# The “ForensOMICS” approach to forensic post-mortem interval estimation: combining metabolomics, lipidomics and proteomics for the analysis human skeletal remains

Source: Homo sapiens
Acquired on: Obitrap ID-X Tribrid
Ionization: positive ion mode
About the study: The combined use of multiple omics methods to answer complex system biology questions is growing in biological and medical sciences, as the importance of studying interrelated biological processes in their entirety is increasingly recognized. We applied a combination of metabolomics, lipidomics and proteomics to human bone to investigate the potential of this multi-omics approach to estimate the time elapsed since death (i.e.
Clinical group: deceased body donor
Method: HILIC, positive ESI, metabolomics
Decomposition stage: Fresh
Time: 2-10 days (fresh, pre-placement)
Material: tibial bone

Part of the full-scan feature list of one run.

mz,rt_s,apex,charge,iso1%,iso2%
399.1866,179,1.2e5,-,-,-
300.1543,179,1.2e5,-,-,-
424.2165,179,1.0e5,-,-,-
296.1343,179,8.7e4,-,-,-
474.2333,179,8.6e4,-,-,-
454.2288,179,7.6e4,-,-,-
320.1594,179,7.3e4,-,-,-
402.2339,180,2.4e5,-,-,-
324.1156,180,8.9e4,-,-,-
335.1679,180,3.9e5,1,15,-
505.2734,180,3.5e5,1,25,-
264.1311,180,2.9e5,-,-,-
143.0810,180,1.4e5,-,-,-
129.0654,180,1.3e5,-,-,-
472.2754,180,1.2e5,-,-,-
239.1382,180,7.9e4,-,-,-
973.5994,180,7.8e4,-,-,-
167.0787,181,4.4e5,-,-,-
313.1857,181,3.5e5,1,13,-
640.7368,181,3.3e5,3,62,-
655.0778,181,3.1e5,3,111,-
214.1179,181,2.9e5,-,-,-
134.0708,181,2.8e5,-,-,-
299.1704,181,2.4e5,-,-,-
669.7531,181,2.1e5,3,83,-
321.1533,181,2.0e5,-,-,-
406.2054,181,1.9e5,-,-,-
952.0883,181,1.8e5,-,-,-
304.1281,181,1.5e5,-,-,-
974.1000,181,1.5e5,-,-,-
336.1520,181,1.5e5,-,-,-
684.4280,181,1.5e5,-,-,-
343.1369,181,1.4e5,-,-,-
418.2640,181,1.3e5,-,-,-
371.2397,181,1.3e5,-,-,-
413.2387,181,1.3e5,-,-,-
381.2129,181,1.2e5,-,-,-
357.2239,181,1.1e5,-,-,-
996.1134,181,1.1e5,-,-,-
462.2902,181,1.0e5,-,-,-
389.1795,181,9.9e4,-,-,-
685.0967,181,9.5e4,-,-,-
373.2078,181,8.7e4,-,-,-
409.1688,181,8.6e4,-,-,-
508.3019,181,8.3e4,-,-,-
251.0995,181,8.0e4,-,-,-
534.3860,181,8.0e4,-,-,-
435.2204,181,8.0e4,-,-,-
607.7616,181,7.7e4,-,-,-
151.0861,181,7.6e4,-,-,-
209.1278,181,7.5e4,-,-,-
404.1928,181,7.2e4,-,-,-
230.2107,181,7.2e4,-,-,-
420.2213,183,2.7e5,1,20,-
357.2119,183,1.5e5,-,-,-
379.1945,183,1.3e5,-,-,-
703.5730,183,1.3e5,1,40,-
204.1046,183,1.0e5,-,-,-
374.2382,183,1.0e5,-,-,-
699.1038,183,9.0e4,-,-,-
138.0657,183,8.8e4,-,-,-
131.1174,183,7.6e4,-,-,-
494.8106,183,3.8e5,-,-,-
156.1126,183,3.7e5,-,-,-
471.7947,183,2.3e5,-,-,-
243.1695,183,1.1e5,-,-,-
684.7628,183,1.0e5,-,-,-
244.1284,183,9.3e4,-,-,-
323.1318,183,8.4e4,-,-,-
492.8150,183,8.1e4,-,-,-
337.1860,183,7.7e4,-,-,-
301.1497,183,7.3e4,-,-,-
340.2587,184,3.4e5,1,20,-
367.1971,184,2.9e5,-,-,-
398.2393,184,2.4e5,-,-,-
186.0867,184,1.3e5,-,-,-
242.1127,184,1.2e5,-,-,-
340.1648,184,1.0e5,-,-,-
398.3119,184,7.2e4,-,-,-
355.1969,184,2.4e5,-,-,-
372.2237,184,1.5e5,-,-,-
394.2059,184,1.5e5,-,-,-
298.1388,184,1.3e5,-,-,-
264.0947,184,8.9e4,-,-,-
258.1440,185,1.1e5,-,-,-
449.2386,186,2.2e5,-,-,-
173.4596,186,1.7e5,-,-,-
201.1227,186,1.2e5,-,-,-
295.1387,186,8.5e4,-,-,-
261.0949,186,1.9e5,-,-,-
383.2398,186,1.8e5,-,-,-
229.1903,186,1.4e5,-,-,-
268.1647,186,1.3e5,-,-,-
181.1078,186,1.0e5,-,-,-
387.2233,186,7.5e4,-,-,-
507.2409,187,4.2e5,1,22,-
296.1595,187,4.1e5,-,-,-
622.3621,187,3.7e5,1,25,-
284.1231,187,3.6e5,-,-,-
230.1743,187,3.5e5,-,-,-
300.1545,187,3.5e5,-,-,-
399.2230,187,3.3e5,-,-,-
140.0701,187,3.1e5,-,-,-
112.0753,187,3.0e5,-,-,-
309.1526,187,2.5e5,-,-,-
666.3884,187,2.5e5,1,31,-
313.1497,187,2.5e5,-,-,-
157.0967,187,2.2e5,-,-,-
328.1856,187,1.9e5,-,-,-
192.1376,187,1.9e5,-,-,-
296.1230,187,1.8e5,-,-,-
421.2052,187,1.7e5,-,-,-
161.1068,187,1.7e5,-,-,-
213.1227,187,1.7e5,-,-,-
287.1704,187,1.5e5,-,-,-
710.4146,187,1.4e5,-,-,-
358.2440,187,1.3e5,-,-,-
272.1596,187,1.3e5,-,-,-
339.2020,187,1.3e5,-,-,-
212.1386,187,1.3e5,-,-,-
306.1050,187,1.3e5,-,-,-
371.2398,187,1.2e5,-,-,-
137.0704,187,1.2e5,-,-,-
754.4399,187,1.2e5,-,-,-
173.4623,187,1.2e5,-,-,-
568.3988,187,1.2e5,-,-,-
265.1151,187,1.1e5,-,-,-
423.1843,187,1.1e5,-,-,-
408.2508,187,1.1e5,-,-,-
230.1492,187,1.1e5,-,-,-
239.1132,187,1.1e5,-,-,-
151.1225,187,1.0e5,-,-,-
151.0497,187,1.0e5,-,-,-
367.1602,187,9.8e4,-,-,-
170.0806,187,9.4e4,-,-,-
229.1175,187,9.3e4,-,-,-
195.1122,187,9.2e4,-,-,-
332.2282,187,8.9e4,-,-,-
412.2547,187,8.8e4,-,-,-
444.2807,187,8.8e4,-,-,-
252.1330,187,8.8e4,-,-,-
274.1542,187,8.7e4,-,-,-
199.0707,187,8.5e4,-,-,-
222.0865,187,8.2e4,-,-,-
122.0708,187,8.1e4,-,-,-
359.3260,187,8.1e4,-,-,-
542.2626,187,8.0e4,-,-,-
124.0752,187,7.9e4,-,-,-
583.4084,187,7.5e4,-,-,-
120.0803,187,7.3e4,-,-,-
484.2753,187,1.1e5,-,-,-
110.0596,188,4.2e5,-,-,-
111.0549,188,1.3e5,-,-,-
204.1336,188,3.9e5,-,-,-
224.1001,188,3.2e5,-,-,-
185.0914,188,2.8e5,-,-,-
401.2024,188,1.7e5,-,-,-
142.0494,188,1.4e5,-,-,-
291.1054,188,1.3e5,-,-,-
284.1595,188,1.2e5,-,-,-
152.0701,188,1.1e5,-,-,-
113.0705,188,1.0e5,-,-,-
273.1548,188,8.7e4,-,-,-
269.1235,189,4.2e5,1,12,-
184.1074,189,2.3e5,-,-,-
287.1105,189,1.7e5,-,-,-
383.2283,189,1.3e5,-,-,-
149.0704,189,1.2e5,-,-,-
202.1180,189,1.2e5,-,-,-
292.2109,189,1.0e5,-,-,-
201.9750,189,9.8e4,-,-,-
452.2767,189,8.4e4,-,-,-
173.0915,189,8.0e4,-,-,-
125.1069,190,2.1e5,-,-,-
168.0649,190,1.4e5,-,-,-
122.0960,190,1.0e5,-,-,-
130.1334,190,4.0e5,-,-,-
265.1286,190,3.0e5,1,13,-
302.1336,190,2.9e5,-,-,-
115.1225,190,2.7e5,-,-,-
299.1704,190,2.3e5,-,-,-
158.0806,190,1.7e5,-,-,-
250.0926,190,1.6e5,-,-,-
209.0913,190,1.2e5,-,-,-
269.1591,190,1.1e5,-,-,-
213.1703,190,1.0e5,-,-,-
252.0969,190,9.7e4,-,-,-
128.0700,191,3.3e5,-,-,-
211.1434,191,1.0e5,-,-,-
419.3149,191,9.9e4,-,-,-
149.1068,191,7.3e4,-,-,-
100.0753,191,2.0e5,-,-,-
127.0497,191,2.0e5,-,-,-
329.0041,191,1.0e5,-,-,-
265.0897,191,7.5e4,-,-,-
260.1847,192,4.0e5,1,18,-
314.1700,192,3.7e5,1,12,-
385.2073,192,3.4e5,-,-,-
240.1334,192,2.8e5,-,-,-
384.2237,192,2.3e5,-,-,-
